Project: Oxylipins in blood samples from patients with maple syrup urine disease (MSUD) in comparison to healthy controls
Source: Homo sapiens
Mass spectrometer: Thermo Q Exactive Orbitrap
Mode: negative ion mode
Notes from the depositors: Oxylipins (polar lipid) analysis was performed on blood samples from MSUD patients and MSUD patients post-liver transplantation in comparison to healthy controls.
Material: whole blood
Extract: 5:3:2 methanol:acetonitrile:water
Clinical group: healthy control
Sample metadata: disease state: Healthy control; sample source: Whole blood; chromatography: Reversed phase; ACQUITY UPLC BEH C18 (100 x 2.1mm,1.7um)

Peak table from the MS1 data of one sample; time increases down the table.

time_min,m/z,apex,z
2.07,423.203,1.7e5,-
2.07,489.211,1.7e5,-
2.07,498.132,1.2e5,-
2.07,451.198,1.1e5,-
2.07,648.242,9.6e4,-
2.07,518.135,9.3e4,-
2.07,436.204,8.1e4,-
2.07,598.265,7.7e4,-
2.07,405.177,7.0e4,-
2.07,558.142,4.5e5,1
2.07,217.017,3.8e5,-
2.07,544.129,3.4e5,1
2.07,550.146,2.3e5,1
2.07,560.101,2.3e5,1
2.07,516.096,1.8e5,-
2.07,517.094,1.8e5,1
2.07,272.089,1.7e5,-
2.07,528.151,1.7e5,1
2.07,580.126,1.4e5,-
2.07,710.350,1.2e5,2
2.07,509.539,1.0e5,-
2.07,249.080,9.8e4,-
2.07,612.117,9.1e4,-
2.07,540.118,8.8e4,-
2.07,570.213,7.7e4,-
2.07,283.119,7.1e4,-
2.07,694.264,6.8e4,-
2.07,115.045,6.7e4,-
2.07,116.931,6.3e4,-
2.07,195.050,5.9e4,-
2.07,582.085,5.7e4,-
2.07,387.114,5.4e4,-
2.08,506.218,2.0e5,1
2.08,571.265,1.7e5,2
2.08,408.180,1.3e5,-
2.08,714.293,8.9e4,-
2.08,726.136,7.0e4,-
2.08,652.276,6.3e4,-
2.08,716.308,5.9e4,-
2.08,209.079,3.6e5,-
2.08,722.320,1.0e5,-
2.08,153.946,7.4e4,-
2.08,293.107,7.4e4,-
2.08,315.099,6.9e4,-
2.08,428.237,5.7e4,-
2.08,503.195,5.7e4,-
2.08,116.931,5.3e4,-
2.09,528.202,3.0e5,1
2.09,690.292,2.8e5,1
2.09,125.096,2.7e5,-
2.09,454.163,2.5e5,1
2.09,498.190,2.0e5,-
2.09,511.257,1.3e5,-
2.09,549.232,1.2e5,-
2.09,164.071,1.1e5,-
2.09,576.223,6.8e4,-
2.09,472.175,6.0e4,-
2.09,179.071,5.3e4,-
2.10,425.219,2.5e5,1
2.10,698.298,1.1e5,-
2.10,596.249,8.2e4,-
2.10,590.240,7.2e4,-
2.10,712.276,7.0e4,-
2.10,271.050,6.3e4,-
2.10,430.166,2.1e5,-
2.10,696.281,1.0e5,-
2.10,562.210,8.2e4,-
2.10,343.978,5.5e4,-
2.10,153.091,5.4e4,-
2.11,419.147,1.0e5,-
2.11,650.296,6.0e4,-
2.11,602.239,5.9e4,-
2.11,548.229,4.7e5,-
2.11,175.097,2.7e5,-
2.11,245.139,2.7e5,-
2.11,538.185,1.1e5,-
2.11,224.563,7.3e4,-
2.11,769.252,6.9e4,-
2.11,346.159,6.0e4,-
2.11,333.111,6.0e4,-
2.11,130.065,5.5e4,-
2.12,189.113,4.4e5,1
2.12,297.135,2.3e5,-
2.12,381.029,1.3e5,-
2.12,716.318,7.6e4,-
2.12,174.055,8.5e4,-
2.13,345.156,3.3e5,-
2.14,562.244,4.2e5,1
2.14,326.138,2.6e5,-
2.14,181.086,1.2e5,-
2.14,201.022,9.4e4,-
2.14,211.097,8.9e4,-
2.14,240.088,8.8e4,-
2.14,165.018,5.7e4,-
2.15,414.190,9.5e4,-
2.15,609.252,1.3e5,-
2.15,650.259,1.2e5,-
2.15,483.912,8.7e4,-
2.15,560.182,8.5e4,-
2.15,608.310,8.5e4,-
